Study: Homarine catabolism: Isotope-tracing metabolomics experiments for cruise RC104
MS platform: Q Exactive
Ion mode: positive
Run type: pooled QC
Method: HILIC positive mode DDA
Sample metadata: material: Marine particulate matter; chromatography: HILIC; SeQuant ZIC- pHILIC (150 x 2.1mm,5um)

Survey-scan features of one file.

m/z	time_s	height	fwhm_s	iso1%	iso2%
99.9710	1110	6.8e3	92	-	-
450.9068	1114	6.5e3	69	-	-
453.9739	1114	6.5e3	23	-	-
239.9641	1116	3.3e4	479	-	-
255.0974	1116	8.0e3	31	-	-
496.9172	1117	7.9e3	169	-	-
257.9205	1117	6.6e3	11	-	-
147.1128	1119	6.5e4	34	-	-
130.0863	1119	3.9e4	39	-	-
142.9963	1119	6.7e3	23	-	-
201.9725	1119	6.4e3	10	-	-
122.9700	1120	9.8e3	17	-	-
244.1907	1120	6.8e3	76	-	-
84.0813	1121	4.0e4	33	-	-
237.9809	1121	7.3e3	11	-	-
232.1157	1121	6.6e3	13	-	-
128.0707	1123	1.8e4	36	-	-
112.0760	1124	7.5e3	112	-	-
179.0637	1124	6.8e3	8	-	-
138.0549	1126	9.0e3	11	-	-
299.9809	1126	6.6e3	13	-	-
187.1077	1128	1.0e4	134	-	-
384.4026	1128	9.6e3	171	-	-
355.3680	1128	7.4e3	16	-	-
243.2066	1128	7.4e3	38	-	-
420.3316	1128	6.7e3	27	-	-
178.1226	1130	9.6e3	156	-	-
123.0489	1130	9.5e3	13	-	-
138.0274	1133	7.1e3	53	-	-
149.0597	1133	6.5e3	20	-	-
99.0921	1134	8.8e3	80	-	-
181.1628	1134	6.6e3	9	-	-
94.5461	1136	3.9e4	23	-	-
153.0506	1136	9.1e3	192	-	-
396.9699	1136	6.8e3	37	-	-
122.9699	1137	1.0e4	27	-	-
156.1496	1137	6.6e3	30	-	-
196.9753	1139	1.4e4	130	-	-
109.1015	1139	8.6e3	187	-	-
240.1423	1139	6.6e3	17	-	-
340.2674	1140	2.3e4	426	-	-
132.1020	1140	7.8e3	90	-	-
389.9057	1140	6.5e3	9	-	-
151.0964	1141	8.4e3	31	-	-
73.0403	1141	8.1e3	34	-	-
324.2167	1141	6.6e3	42	-	-
86.0970	1143	6.5e3	76	-	-
512.8949	1144	7.8e3	34	-	-
184.0373	1146	1.1e4	19	-	-
104.1074	1146	7.5e3	10	-	-
237.0008	1147	2.1e4	432	-	-
101.1077	1147	7.3e3	105	-	-
355.3680	1147	7.0e3	11	-	-
71.0692	1147	6.7e3	20	-	-
137.0501	1149	9.3e3	79	-	-
117.1389	1149	7.9e3	95	-	-
205.9910	1149	7.7e3	33	-	-
450.9067	1149	7.4e3	16	-	-
271.0080	1149	6.9e3	22	-	-
147.0078	1149	6.5e3	20	-	-
94.5463	1150	4.3e4	47	-	-
165.1468	1150	6.6e3	16	-	-
321.9007	1151	1.1e4	76	-	-
221.9204	1151	6.9e3	13	-	-
403.9377	1153	6.5e3	39	-	-
520.3549	1157	9.0e3	67	-	-
297.9481	1159	7.1e3	99	-	-
102.0666	1160	6.6e3	20	-	-
156.9454	1162	7.1e3	23	-	-
204.9943	1162	7.1e3	66	-	-
122.9699	1162	6.9e3	13	-	-
211.1077	1162	6.9e3	13	-	-
148.9435	1162	6.5e3	21	-	-
171.1379	1162	6.5e3	48	-	-
138.0275	1163	6.7e3	20	-	-
254.9194	1163	6.6e3	36	-	-
236.9532	1164	8.9e3	57	-	-
150.0267	1166	1.1e4	263	-	-
226.9365	1166	8.8e3	201	-	-
222.0240	1167	7.1e3	49	-	-
112.0872	1169	1.1e4	73	-	-
123.0488	1169	9.9e3	13	-	-
201.0012	1169	9.1e3	28	-	-
248.9838	1169	8.4e3	52	-	-
117.1025	1169	8.2e3	326	-	-
167.1066	1169	7.2e3	27	-	-
128.1071	1169	7.1e3	23	-	-
236.8935	1169	6.9e3	24	-	-
127.0979	1170	3.5e4	36	-	-
130.0976	1171	2.4e4	42	-	-
91.0547	1171	1.5e4	136	-	-
221.0168	1171	1.3e4	285	-	-
245.9274	1171	9.3e3	227	-	-
120.0327	1171	6.9e3	24	-	-
141.1134	1171	6.9e3	14	-	-
252.9307	1173	7.4e3	76	-	-
176.1160	1174	1.5e4	30	-	-
122.9698	1174	9.0e3	9	-	-
271.0078	1174	6.5e3	14	-	-
204.9943	1176	8.0e3	90	-	-
142.9963	1176	7.3e3	46	-	-
211.1078	1176	7.2e3	26	-	-
273.2534	1177	1.6e4	69	-	-
274.2739	1177	7.0e3	99	-	-
94.5470	1179	3.0e4	7	-	-
238.1147	1179	8.3e3	30	-	-
222.1123	1179	7.7e3	57	-	-
219.1088	1179	7.4e3	39	-	-
389.9054	1180	8.9e3	46	-	-
129.1136	1180	8.4e3	30	-	-
111.5411	1180	6.9e3	10	-	-
237.9873	1181	2.7e4	466	-	-
165.0640	1181	1.6e4	20	-	-
405.8830	1181	9.5e3	233	-	-
151.0964	1181	6.6e3	46	-	-
243.2066	1181	6.6e3	52	-	-
229.1991	1183	9.5e3	237	-	-
396.9698	1183	8.6e3	10	-	-
190.0499	1183	6.9e3	7	-	-
136.9462	1183	6.6e3	45	-	-
94.5462	1184	3.6e4	19	-	-
223.0209	1184	8.4e3	69	-	-
275.9403	1184	7.2e3	96	-	-
124.0969	1186	7.8e3	105	-	-
142.1226	1186	7.5e3	44	-	-
289.9582	1186	7.1e3	39	-	-
221.9204	1187	6.8e3	29	-	-
252.1440	1187	6.6e3	20	-	-
218.9747	1190	9.0e3	49	-	-
94.5460	1193	3.8e4	28	-	-
132.1019	1193	7.2e3	20	-	-
95.0400	1193	6.6e3	29	-	-
198.0092	1194	2.5e4	32	-	-
334.0895	1194	2.1e4	508	-	-
172.1525	1194	9.2e3	441	-	-
233.1228	1194	8.7e3	15	-	-
177.0546	1199	2.0e4	316	-	-
236.0740	1199	1.8e4	72	-	-
164.1362	1199	1.5e4	80	-	-
77.0392	1199	1.2e4	113	-	-
281.9208	1199	8.7e3	35	-	-
201.9936	1199	6.5e3	67	-	-
220.1332	1200	2.0e4	653	-	-
165.0639	1200	1.7e4	13	-	-
279.1590	1200	1.3e4	437	-	-
122.9699	1200	9.4e3	29	-	-
86.0970	1200	9.0e3	20	-	-
409.8803	1200	7.9e3	19	-	-
254.9193	1200	6.8e3	28	-	-
89.0602	1202	9.0e3	421	-	-
229.1991	1203	9.0e3	134	-	-
222.0240	1203	8.0e3	43	-	-
375.1159	1203	6.5e3	44	-	-
237.9809	1205	9.2e3	43	-	-
288.9241	1205	7.6e3	19	-	-
226.0531	1205	6.8e3	49	-	-
156.9826	1206	1.8e4	75	-	-
434.9293	1206	8.4e3	70	-	-
116.1266	1208	7.3e3	27	-	-
87.0558	1208	6.6e3	9	-	-
327.9436	1209	1.3e4	152	-	-
358.2010	1209	8.5e3	145	-	-
211.1077	1209	7.4e3	17	-	-
245.9274	1209	6.9e3	36	-	-
122.9699	1210	9.7e3	10	-	-
142.9963	1210	7.0e3	103	-	-
403.9375	1210	7.0e3	36	-	-
117.1388	1210	6.6e3	14	-	-
302.8688	1212	6.6e3	8	-	-
202.9179	1213	1.0e4	395	-	-
161.0961	1216	2.0e4	691	-	-
390.9395	1216	1.2e4	47	-	-
226.1801	1216	9.1e3	93	-	-
305.9357	1216	8.0e3	58	-	-
223.0208	1216	7.7e3	21	-	-
341.9379	1218	9.5e3	193	-	-
260.0012	1218	7.8e3	35	-	-
289.9582	1218	7.0e3	48	-	-
186.1853	1219	9.7e3	47	-	-
520.3548	1219	8.2e3	53	-	-
263.9103	1219	7.0e3	59	-	-
128.0707	1219	6.9e3	37	-	-
120.0327	1219	6.5e3	10	-	-
94.5464	1220	3.8e4	44	-	-
132.1020	1222	8.8e3	31	-	-
297.9481	1222	8.3e3	92	-	-
178.9030	1223	1.0e4	53	-	-
165.0640	1225	1.6e4	28	-	-
122.9699	1226	1.0e4	11	-	-
204.9009	1226	7.4e3	28	-	-
142.0056	1229	1.0e4	34	-	-
218.9488	1229	8.6e3	118	-	-
194.9403	1229	8.6e3	70	-	-
156.9454	1230	8.7e3	59	-	-
198.0093	1233	2.6e4	30	-	-
122.9698	1233	8.7e3	10	-	-
136.9709	1233	7.8e3	14	-	-
149.1173	1233	6.5e3	17	-	-
94.5462	1234	3.4e4	19	-	-
396.0929	1234	8.2e3	17	-	-
254.9194	1234	7.7e3	34	-	-
378.9548	1236	6.6e3	22	-	-
167.1066	1238	6.6e3	73	-	-
122.9699	1239	9.9e3	9	-	-
218.8954	1239	6.7e3	7	-	-
226.0531	1239	6.6e3	13	-	-
95.0400	1240	8.1e3	47	-	-
219.9828	1243	1.6e4	169	-	-
324.2168	1243	7.9e3	52	-	-
244.0237	1243	7.5e3	37	-	-
142.1227	1245	8.1e3	52	-	-
375.1160	1246	7.6e3	10	-	-
188.9416	1246	6.9e3	11	-	-
238.9419	1246	6.6e3	34	-	-
221.9867	1246	6.5e3	9	-	-
116.1266	1248	9.8e3	138	-	-
102.0554	1248	6.7e3	29	-	-
297.9600	1249	8.0e3	100	-	-
232.1140	1249	7.3e3	84	-	-
409.8804	1250	8.4e3	29	-	-
172.1161	1252	8.5e3	113	-	-
160.0035	1252	7.5e3	61	-	-
86.0970	1252	7.1e3	16	-	-
148.9435	1253	7.3e3	38	-	-
226.1802	1253	6.5e3	7	-	-
122.9700	1256	8.4e3	23	-	-
194.9403	1259	6.8e3	32	-	-
153.9578	1259	6.7e3	10	-	-
94.5463	1260	3.9e4	30	-	-
263.9104	1263	7.9e3	29	-	-
274.2739	1263	6.9e3	16	-	-
245.9274	1266	8.3e3	30	-	-
178.1226	1268	7.4e3	57	-	-
145.1084	1269	1.4e4	98	-	-
392.2874	1269	6.5e3	24	-	-
213.2827	1270	8.2e3	65	-	-
301.9519	1270	8.0e3	14	-	-
218.8954	1270	7.6e3	47	-	-
156.9454	1270	6.9e3	13	-	-
162.1277	1270	6.5e3	14	-	-
345.9416	1272	9.4e3	111	-	-
222.0241	1272	8.3e3	14	-	-
249.9806	1273	1.1e4	266	-	-
211.1077	1273	7.3e3	21	-	-
264.9337	1273	6.7e3	44	-	-
126.0663	1275	7.7e3	11	-	-
83.5364	1275	6.9e3	20	-	-
136.9709	1276	8.8e3	17	-	-
81.5211	1276	8.5e3	9	-	-
204.9943	1278	7.8e3	51	-	-
434.9293	1278	7.4e3	16	-	-
281.9208	1278	7.1e3	48	-	-
178.9628	1278	6.7e3	39	-	-
261.0180	1279	6.7e3	14	-	-
156.9826	1282	1.8e4	30	-	-
165.0640	1283	1.8e4	63	-	-
149.0598	1283	8.1e3	189	-	-
236.8936	1283	7.3e3	126	-	-
136.9462	1285	6.9e3	47	-	-
128.0708	1285	6.7e3	25	-	-
160.0036	1286	7.0e3	23	-	-
268.8932	1288	7.9e3	17	-	-
140.0818	1288	6.8e3	29	-	-
384.4026	1289	7.7e3	30	-	-
221.9204	1289	7.7e3	16	-	-
111.5411	1289	7.4e3	19	-	-
244.0237	1289	6.5e3	52	-	-
88.0893	1289	6.5e3	21	-	-
87.0559	1290	7.9e3	93	-	-
222.9655	1290	7.7e3	24	-	-
167.1066	1290	6.9e3	27	-	-
214.9361	1290	6.6e3	36	-	-
156.9826	1292	1.3e4	7	-	-
181.9389	1292	1.2e4	27	-	-
163.0753	1293	9.6e3	140	-	-
204.9010	1293	9.0e3	93	-	-
153.9578	1293	7.5e3	30	-	-
158.9861	1293	6.8e3	31	-	-
122.9700	1296	1.2e4	31	-	-
243.2067	1296	8.2e3	147	-	-
154.0443	1298	4.5e4	771	-	-
98.9890	1298	7.7e3	21	-	-
96.0561	1298	6.9e3	10	-	-
259.9629	1299	1.2e4	225	-	-
297.9600	1299	8.9e3	24	-	-
520.3550	1299	8.8e3	56	-	-
226.1801	1299	7.8e3	64	-	-
307.9562	1299	7.1e3	20	-	-
102.5359	1300	1.3e4	40	-	-
375.1161	1300	6.9e3	38	-	-
252.1441	1303	7.5e3	31	-	-
117.1389	1303	6.8e3	36	-	-
303.9027	1305	1.1e4	207	-	-
86.0970	1305	7.4e3	37	-	-
198.0093	1307	2.4e4	26	-	-
94.5460	1309	4.1e4	74	-	-
147.0078	1309	6.5e3	10	-	-
165.0640	1310	1.5e4	10	-	-
105.0743	1310	8.9e3	20	-	-
149.1173	1310	7.2e3	54	-	-
134.0125	1312	7.4e3	120	-	-
180.9640	1313	6.7e3	61	-	-
196.9753	1314	1.0e4	20	-	-
112.0760	1314	7.4e3	135	-	-
218.8954	1316	8.6e3	28	-	-
142.0054	1316	8.1e3	21	-	-
213.2829	1316	6.9e3	39	-	-
159.0615	1319	8.4e3	61	-	-
252.9307	1319	7.4e3	47	-	-
201.9936	1319	6.5e3	38	-	-
249.9580	1320	7.0e3	31	-	-
244.1907	1322	6.9e3	24	-	-
224.9790	1322	6.5e3	20	-	-
389.9054	1323	7.2e3	13	-	-
138.0274	1323	6.9e3	10	-	-
142.1227	1324	7.8e3	60	-	-
143.1543	1324	7.8e3	85	-	-
168.1231	1324	7.0e3	26	-	-
213.0985	1326	2.7e4	158	-	-
122.9700	1327	1.3e4	61	-	-
211.1693	1327	7.3e3	13	-	-
214.9008	1327	6.5e3	39	-	-
178.9628	1329	7.1e3	45	-	-
99.0408	1329	6.8e3	17	-	-
156.9827	1330	2.0e4	63	-	-
111.1172	1330	6.9e3	20	-	-
198.0095	1332	2.2e4	20	-	-
116.0821	1332	6.5e3	23	-	-
228.2322	1333	8.5e3	160	-	-
245.9274	1333	6.6e3	15	-	-
434.9296	1334	8.4e3	98	-	-
223.0209	1334	7.8e3	145	-	-
167.1067	1334	7.3e3	33	-	-
158.1540	1336	1.3e4	13	-	-
200.9969	1336	7.1e3	40	-	-
98.9846	1337	9.3e3	78	-	-
258.9288	1337	7.6e3	53	-	-
289.9583	1339	7.7e3	35	-	-
520.3549	1340	7.8e3	31	-	-
105.0743	1340	6.6e3	28	-	-
134.0126	1342	6.6e3	13	-	-
236.0740	1343	1.9e4	99	-	-
83.5364	1343	7.4e3	13	-	-
160.0125	1343	7.1e3	35	-	-
187.9448	1343	6.8e3	57	-	-
305.9358	1346	8.8e3	127	-	-
194.9403	1346	8.0e3	89	-	-
198.0094	1347	2.0e4	17	-	-
237.9811	1347	9.6e3	96	-	-
152.1281	1347	6.6e3	64	-	-
232.1135	1349	8.9e3	60	-	-
86.0970	1350	7.0e3	6	-	-
188.9416	1350	6.9e3	45	-	-
333.9308	1350	6.9e3	26	-	-
232.1159	1352	7.8e3	14	-	-
110.0604	1353	7.0e3	9	-	-
128.0708	1353	6.7e3	40	-	-
178.1227	1353	6.5e3	64	-	-
450.9071	1355	7.8e3	7	-	-
289.0097	1356	6.7e3	19	-	-
223.9866	1357	1.9e4	469	-	-
281.9707	1357	1.0e4	52	-	-
172.1161	1357	8.5e3	14	-	-
109.1015	1357	8.3e3	185	-	-
78.9563	1357	8.3e3	90	-	-
264.9337	1357	7.8e3	43	-	-
325.9604	1359	1.6e4	206	-	-
239.9759	1359	1.0e4	66	-	-
112.0872	1359	8.6e3	46	-	-
275.9403	1359	8.3e3	187	-	-
178.9628	1359	7.5e3	20	-	-
257.1528	1360	1.3e4	298	-	-
218.9488	1360	8.5e3	57	-	-
226.1801	1360	7.7e3	40	-	-
136.9462	1360	7.0e3	8	-	-
218.8954	1360	6.6e3	21	-	-
236.8936	1360	6.6e3	78	-	-
193.9918	1360	6.5e3	10	-	-
94.5461	1361	3.5e4	37	-	-
181.1627	1361	7.9e3	17	-	-
244.1908	1361	7.2e3	28	-	-
122.9699	1364	1.1e4	17	-	-
198.0009	1366	3.7e4	368	-	-
201.9937	1366	7.2e3	38	-	-
229.0722	1366	6.6e3	17	-	-
184.0751	1367	6.7e3	33	-	-
297.9601	1367	6.6e3	64	-	-
77.0393	1369	1.5e4	112	-	-
273.9640	1369	1.3e4	69	-	-
131.1180	1370	8.8e3	76	-	-
98.9889	1370	6.8e3	25	-	-
180.9640	1370	6.6e3	14	-	-
156.9827	1371	1.9e4	15	-	-
238.9420	1371	8.9e3	35	-	-
299.9433	1373	1.4e4	89	-	-
153.0507	1373	9.3e3	146	-	-
176.0255	1373	7.4e3	20	-	-
215.9736	1374	3.8e4	376	-	-
245.0199	1374	2.2e4	78	-	-
255.9534	1374	1.5e4	163	-	-
